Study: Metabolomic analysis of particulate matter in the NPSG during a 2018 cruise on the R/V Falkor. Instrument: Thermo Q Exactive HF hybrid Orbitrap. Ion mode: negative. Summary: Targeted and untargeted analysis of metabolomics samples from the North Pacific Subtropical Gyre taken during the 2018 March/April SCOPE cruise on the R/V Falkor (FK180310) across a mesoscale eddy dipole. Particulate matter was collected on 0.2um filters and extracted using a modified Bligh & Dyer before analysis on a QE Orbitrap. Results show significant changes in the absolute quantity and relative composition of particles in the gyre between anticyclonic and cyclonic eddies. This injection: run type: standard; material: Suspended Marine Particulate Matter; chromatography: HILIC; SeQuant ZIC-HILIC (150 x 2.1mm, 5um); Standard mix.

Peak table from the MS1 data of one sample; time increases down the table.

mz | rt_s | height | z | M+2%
67.029 | 1251 | 2.2e5 | - | -
142.962 | 1251 | 1.6e5 | - | -
98.035 | 1251 | 1.5e5 | - | -
200.057 | 1251 | 1.1e5 | - | -
198.956 | 1251 | 1.6e5 | - | -
100.003 | 1251 | 1.1e5 | - | -
219.088 | 1251 | 1.0e5 | - | -
200.094 | 1251 | 8.2e4 | - | -
189.078 | 1252 | 5.3e5 | - | -
138.066 | 1252 | 3.8e5 | - | -
144.056 | 1252 | 3.5e5 | - | -
89.013 | 1252 | 2.3e5 | - | -
161.082 | 1252 | 2.0e5 | - | -
176.046 | 1252 | 1.8e5 | - | -
171.138 | 1252 | 1.4e5 | - | -
108.039 | 1252 | 1.3e5 | - | -
146.054 | 1252 | 1.3e5 | - | -
243.100 | 1252 | 1.2e5 | - | -
126.030 | 1252 | 1.0e5 | - | -
138.019 | 1252 | 9.6e4 | - | -
61.017 | 1253 | 5.0e5 | - | -
69.008 | 1253 | 2.9e5 | - | -
61.998 | 1253 | 1.6e5 | - | -
147.030 | 1253 | 1.5e5 | - | -
72.992 | 1253 | 1.5e5 | - | -
159.030 | 1253 | 1.3e5 | - | -
264.922 | 1253 | 1.3e5 | - | -
85.028 | 1253 | 1.1e5 | - | -
92.049 | 1253 | 1.1e5 | - | -
60.016 | 1253 | 1.1e5 | - | -
76.969 | 1254 | 1.0e5 | - | -
84.019 | 1255 | 1.6e5 | - | -
61.010 | 1255 | 1.5e5 | - | -
99.044 | 1255 | 1.1e5 | - | -
61.009 | 1256 | 1.8e5 | - | -
60.974 | 1257 | 1.4e5 | - | -
158.007 | 1257 | 8.7e4 | - | -
248.922 | 1258 | 1.3e5 | - | -
101.035 | 1258 | 1.0e5 | - | -
227.273 | 1260 | 2.0e5 | - | -
173.977 | 1260 | 1.2e5 | - | -
89.023 | 1261 | 1.3e5 | - | -
188.057 | 1261 | 1.0e5 | - | -
206.952 | 1262 | 1.4e5 | - | -
96.959 | 1262 | 1.2e5 | - | -
244.926 | 1262 | 9.7e4 | - | -
192.972 | 1262 | 1.8e5 | - | -
277.918 | 1262 | 9.5e4 | - | -
265.910 | 1262 | 9.1e4 | - | -
76.003 | 1264 | 2.1e5 | - | -
60.976 | 1264 | 1.3e5 | - | -
142.040 | 1264 | 8.5e4 | - | -
174.974 | 1265 | 1.0e5 | - | -
61.027 | 1266 | 3.2e5 | - | -
257.922 | 1266 | 1.5e5 | - | -
225.089 | 1266 | 1.1e5 | - | -
61.017 | 1267 | 6.6e5 | - | -
61.115 | 1267 | 6.5e5 | - | -
60.869 | 1267 | 6.2e5 | - | -
60.967 | 1268 | 5.4e5 | - | -
137.046 | 1268 | 1.2e5 | - | -
174.078 | 1268 | 1.1e5 | - | -
171.138 | 1268 | 8.2e4 | - | -
138.019 | 1269 | 1.1e5 | - | -
304.921 | 1270 | 1.4e5 | - | -
146.024 | 1271 | 1.2e5 | - | -
188.954 | 1271 | 1.2e5 | - | -
151.062 | 1271 | 1.1e5 | - | -
143.070 | 1271 | 8.0e4 | - | -
322.919 | 1272 | 1.4e5 | - | -
114.935 | 1273 | 2.2e5 | - | -
230.968 | 1273 | 8.7e4 | - | -
89.023 | 1274 | 1.1e5 | - | -
94.992 | 1274 | 1.0e5 | - | -
133.984 | 1274 | 4.8e5 | - | -
91.021 | 1274 | 2.6e5 | - | -
176.082 | 1274 | 1.4e5 | - | -
165.077 | 1274 | 1.3e5 | - | -
203.057 | 1274 | 1.2e5 | - | -
104.024 | 1275 | 1.4e5 | - | -
60.016 | 1275 | 1.2e5 | - | -
174.974 | 1275 | 1.2e5 | - | -
146.054 | 1275 | 1.0e5 | - | -
177.041 | 1275 | 8.8e4 | - | -
218.068 | 1275 | 8.1e4 | - | -
192.077 | 1275 | 8.0e4 | - | -
249.970 | 1276 | 1.3e5 | - | -
99.044 | 1276 | 9.9e4 | - | -
60.958 | 1277 | 2.4e5 | - | -
61.004 | 1277 | 2.1e5 | - | -
129.091 | 1277 | 1.5e5 | - | -
159.030 | 1278 | 1.1e5 | - | -
61.001 | 1279 | 7.4e5 | - | -
61.017 | 1279 | 5.2e5 | - | -
214.080 | 1279 | 1.3e5 | - | -
60.976 | 1279 | 1.2e5 | - | -
85.028 | 1279 | 1.1e5 | - | -
61.027 | 1280 | 2.9e5 | - | -
61.009 | 1280 | 1.6e5 | - | -
96.959 | 1280 | 9.8e4 | - | -
60.967 | 1281 | 6.2e5 | - | -
61.036 | 1281 | 2.5e5 | - | -
258.920 | 1281 | 1.1e5 | - | -
158.007 | 1281 | 8.9e4 | - | -
60.967 | 1282 | 7.6e5 | - | -
60.974 | 1282 | 1.8e5 | - | -
127.039 | 1282 | 1.1e5 | - | -
61.010 | 1283 | 2.0e5 | - | -
230.104 | 1283 | 1.4e5 | - | -
248.922 | 1283 | 1.3e5 | - | -
206.952 | 1283 | 1.1e5 | - | -
60.947 | 1284 | 2.1e5 | - | -
171.102 | 1285 | 8.9e4 | - | -
158.046 | 1285 | 1.6e5 | - | -
257.922 | 1285 | 1.2e5 | - | -
92.049 | 1286 | 1.4e5 | - | -
155.999 | 1286 | 1.2e5 | - | -
244.925 | 1286 | 1.1e5 | - | -
227.270 | 1288 | 2.1e5 | - | -
174.974 | 1288 | 1.4e5 | - | -
123.030 | 1292 | 7.5e5 | - | -
180.077 | 1292 | 7.4e5 | - | -
230.068 | 1292 | 7.1e5 | - | -
160.062 | 1292 | 7.0e5 | - | -
101.034 | 1292 | 6.8e5 | - | -
176.057 | 1292 | 6.8e5 | - | -
85.040 | 1292 | 6.5e5 | - | -
76.003 | 1292 | 6.4e5 | - | -
135.067 | 1292 | 6.4e5 | - | -
219.088 | 1292 | 6.4e5 | - | -
143.045 | 1292 | 6.1e5 | - | -
165.077 | 1292 | 6.1e5 | - | -
207.052 | 1292 | 6.1e5 | - | -
96.019 | 1292 | 6.0e5 | - | -
228.089 | 1292 | 6.0e5 | - | -
115.050 | 1292 | 5.8e5 | - | -
184.062 | 1292 | 5.8e5 | - | -
117.045 | 1292 | 5.6e5 | - | -
244.084 | 1292 | 5.5e5 | - | -
209.068 | 1292 | 5.5e5 | - | -
115.029 | 1292 | 5.5e5 | - | -
164.082 | 1292 | 5.4e5 | - | -
156.041 | 1292 | 5.1e5 | - | -
156.056 | 1292 | 4.8e5 | - | -
141.066 | 1292 | 4.7e5 | - | -
192.077 | 1292 | 4.6e5 | - | -
185.082 | 1292 | 3.6e5 | - | -
243.100 | 1292 | 3.0e5 | - | -
169.061 | 1292 | 2.7e5 | - | -
